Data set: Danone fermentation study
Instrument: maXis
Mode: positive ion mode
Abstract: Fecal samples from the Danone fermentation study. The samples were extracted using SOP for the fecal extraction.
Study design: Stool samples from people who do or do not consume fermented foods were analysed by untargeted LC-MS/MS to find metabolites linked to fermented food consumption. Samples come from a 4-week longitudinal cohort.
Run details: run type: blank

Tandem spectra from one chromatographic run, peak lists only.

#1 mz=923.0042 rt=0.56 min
(923.0135, 100.0)
(789.9882, 51.2)
(677.9741, 36.5)
(565.9612, 18.2)
(247.9315, 15.8)
(321.9275, 13.2)
(453.9490, 10.2)
(319.9330, 7.7)
(678.9755, 7.4)
(790.9907, 7.1)

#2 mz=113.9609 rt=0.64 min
(113.9637, 100.0)
(90.9461, 25.9)
(100.9420, 23.4)
(108.9563, 12.0)
(90.9308, 7.8)
(91.9510, 7.5)
(97.0659, 7.5)

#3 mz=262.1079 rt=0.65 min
(262.1077, 100.0)
(249.0088, 85.4)
(222.1250, 60.0)
(152.0774, 49.1)
(206.9159, 47.3)
(197.0163, 43.6)
(245.2283, 38.2)
(164.1364, 32.7)
(95.0457, 30.9)

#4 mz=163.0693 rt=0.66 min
(105.0334, 100.0)
(84.9579, 15.0)
(149.9823, 12.3)
(106.0414, 11.4)
(143.8924, 9.6)
(123.0411, 9.0)
(140.9865, 8.1)

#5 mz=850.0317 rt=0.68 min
(808.0036, 100.0)
(809.0052, 24.2)
(850.0436, 23.2)
(675.9853, 20.4)
(563.9676, 14.7)
(319.9364, 10.2)
(245.9348, 9.0)
(325.9844, 9.0)
(433.0123, 8.2)
(676.9981, 8.0)

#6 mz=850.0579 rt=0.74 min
(807.9997, 100.0)
(850.0484, 24.8)
(809.0068, 15.9)
(543.9658, 12.5)
(248.9186, 9.8)
(322.9341, 7.4)
(647.0543, 7.0)
(143.0313, 6.8)
(431.9707, 6.4)
(675.9634, 6.2)

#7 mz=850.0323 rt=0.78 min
(808.0013, 100.0)
(850.0403, 30.0)
(809.0042, 24.4)
(469.9721, 11.3)
(563.9777, 11.0)
(431.9426, 10.5)
(153.0085, 10.3)
(765.1213, 9.0)
(500.9905, 8.5)
(359.9240, 8.2)

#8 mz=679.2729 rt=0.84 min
(365.1360, 100.0)
(337.1038, 73.2)
(338.1114, 30.3)
(366.1383, 26.3)
(365.0635, 7.6)
(417.7220, 6.0)
(238.1752, 4.8)
(522.4718, 4.7)
(337.0501, 4.4)
(319.0459, 4.2)

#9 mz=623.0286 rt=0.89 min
(623.0287, 100.0)
(540.0050, 53.0)
(123.9995, 45.8)
(267.9402, 44.6)
(475.9888, 44.6)
(455.1182, 43.4)
(477.9958, 41.0)
(312.2570, 36.2)
(521.2758, 34.9)
(560.7180, 32.5)

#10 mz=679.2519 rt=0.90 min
(365.1354, 100.0)
(337.1026, 50.1)
(366.1346, 23.9)
(338.1051, 16.2)
(544.8245, 4.2)
(459.7543, 4.0)
(163.0693, 3.9)
(349.8771, 3.2)
(305.9990, 3.1)
(423.3710, 3.1)

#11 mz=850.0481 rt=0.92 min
(808.0002, 100.0)
(850.0402, 20.9)
(695.9938, 14.8)
(808.9858, 14.8)
(667.9302, 14.0)
(445.3387, 12.9)
(675.9805, 12.0)
(253.0818, 10.3)
(766.7460, 9.8)
(435.9622, 9.5)

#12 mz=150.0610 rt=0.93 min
(105.0331, 100.0)
(150.0625, 68.2)
(106.0354, 17.8)
(95.0500, 11.0)
(123.0710, 8.2)
(131.9625, 7.9)
(84.9568, 7.5)
(105.0029, 7.2)

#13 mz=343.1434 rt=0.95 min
(163.0750, 100.0)
(105.0319, 35.3)
(164.0790, 15.9)
(282.1011, 4.0)
(212.9885, 3.7)
(267.1058, 3.7)
(99.0820, 3.6)
(297.0459, 3.2)
(166.0872, 3.0)
(306.0402, 3.0)

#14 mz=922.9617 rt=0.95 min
(789.9908, 100.0)
(677.9755, 70.3)
(565.9617, 39.1)
(247.9310, 33.1)
(321.9270, 25.4)
(453.9493, 24.4)
(790.9947, 15.4)
(433.9412, 14.7)
(341.9335, 14.4)
(678.9775, 13.5)

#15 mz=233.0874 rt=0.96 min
(105.0314, 100.0)
(179.0060, 71.5)
(197.0109, 43.1)
(215.0252, 33.6)
(218.1008, 23.4)
(121.0651, 20.4)
(155.0884, 20.4)
(216.0289, 20.4)
(218.0659, 20.4)
(95.0878, 19.0)

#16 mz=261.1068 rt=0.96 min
(261.1060, 100.0)
(167.1720, 7.3)
(170.9983, 6.6)
(236.9425, 6.0)

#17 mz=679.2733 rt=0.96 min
(365.1358, 100.0)
(337.1047, 38.2)
(366.1405, 15.3)
(338.1079, 10.4)
(367.1352, 7.2)
(489.0261, 5.4)
(339.1158, 5.0)
(364.2409, 4.9)
(243.0785, 3.6)
(331.1968, 3.5)

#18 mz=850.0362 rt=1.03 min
(807.9972, 100.0)
(850.0464, 18.5)
(808.9944, 14.9)
(807.8195, 10.1)
(543.9678, 9.9)
(676.0017, 8.9)
(810.0002, 8.9)
(245.9404, 8.7)
(563.9785, 6.0)
(182.9779, 5.5)

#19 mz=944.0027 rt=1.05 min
(596.9583, 100.0)
(393.8617, 94.3)
(465.0704, 85.7)
(350.9428, 74.3)
(242.9928, 71.4)
(716.8687, 71.4)
(442.4895, 68.6)
(494.9674, 68.6)
(900.0826, 68.6)
(674.0134, 65.7)

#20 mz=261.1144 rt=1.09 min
(247.9926, 100.0)
(202.0639, 94.2)
(218.9194, 88.5)
(232.9370, 82.8)
(191.0571, 80.0)
(206.0881, 80.0)
(238.9259, 57.1)
(244.0787, 57.1)
(185.0257, 51.4)
(244.0993, 51.4)

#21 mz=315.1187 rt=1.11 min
(149.0590, 100.0)
(150.0641, 14.5)
(105.0305, 10.2)

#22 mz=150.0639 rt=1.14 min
(150.0606, 100.0)
(105.0317, 69.2)
(106.0349, 22.1)
(122.0166, 19.5)
(104.0069, 15.6)
(132.0013, 13.9)
(146.0283, 11.7)
(139.0050, 7.8)
(84.9581, 7.4)

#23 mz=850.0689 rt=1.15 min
(807.9991, 100.0)
(809.0160, 16.6)
(299.9194, 8.4)
(437.0440, 7.3)
(445.9980, 6.7)
(558.9201, 6.7)
(783.1001, 6.3)
(563.9809, 6.1)
(695.9886, 6.1)
(165.9505, 5.9)

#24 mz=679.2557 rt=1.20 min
(365.1351, 100.0)
(337.1038, 41.4)
(366.1349, 16.7)
(337.0653, 4.6)
(338.1068, 3.8)
(333.1912, 3.5)
(326.9129, 3.4)
(473.4561, 3.4)
(585.4196, 3.4)
(584.0107, 3.1)

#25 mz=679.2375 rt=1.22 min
(365.1352, 100.0)
(337.1006, 40.7)
(366.1346, 22.8)
(338.1126, 8.0)
(365.0966, 7.7)
(367.1387, 4.9)
(565.2759, 4.5)
(597.0590, 4.5)
(349.0013, 4.4)
(531.7371, 4.3)

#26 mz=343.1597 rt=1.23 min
(163.0750, 100.0)
(105.0324, 18.7)
(164.0755, 11.4)
(331.2174, 5.0)
(325.8936, 4.5)
(163.0217, 3.1)
(301.9891, 3.0)

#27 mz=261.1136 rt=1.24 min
(261.1112, 100.0)
(231.0711, 10.3)
(235.0888, 9.2)
(245.1537, 8.9)
(243.1100, 8.6)
(253.0774, 6.8)
(227.1952, 5.8)

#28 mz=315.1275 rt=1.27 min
(149.0590, 100.0)
(150.0626, 12.8)
(105.0316, 11.4)

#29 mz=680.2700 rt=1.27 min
(365.1346, 100.0)
(337.1042, 52.5)
(366.1383, 21.8)
(555.8942, 7.7)
(338.1026, 7.2)
(242.1478, 4.9)
(613.3166, 4.6)
(215.0238, 3.7)
(537.6432, 3.6)
(225.0422, 3.4)

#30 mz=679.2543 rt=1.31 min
(365.1371, 100.0)
(337.1042, 70.0)
(366.1421, 36.5)
(338.1070, 13.8)
(551.3377, 7.5)
(635.8654, 5.0)
(313.0938, 4.4)
(320.0707, 4.3)
(433.9098, 4.3)
(368.1417, 4.0)
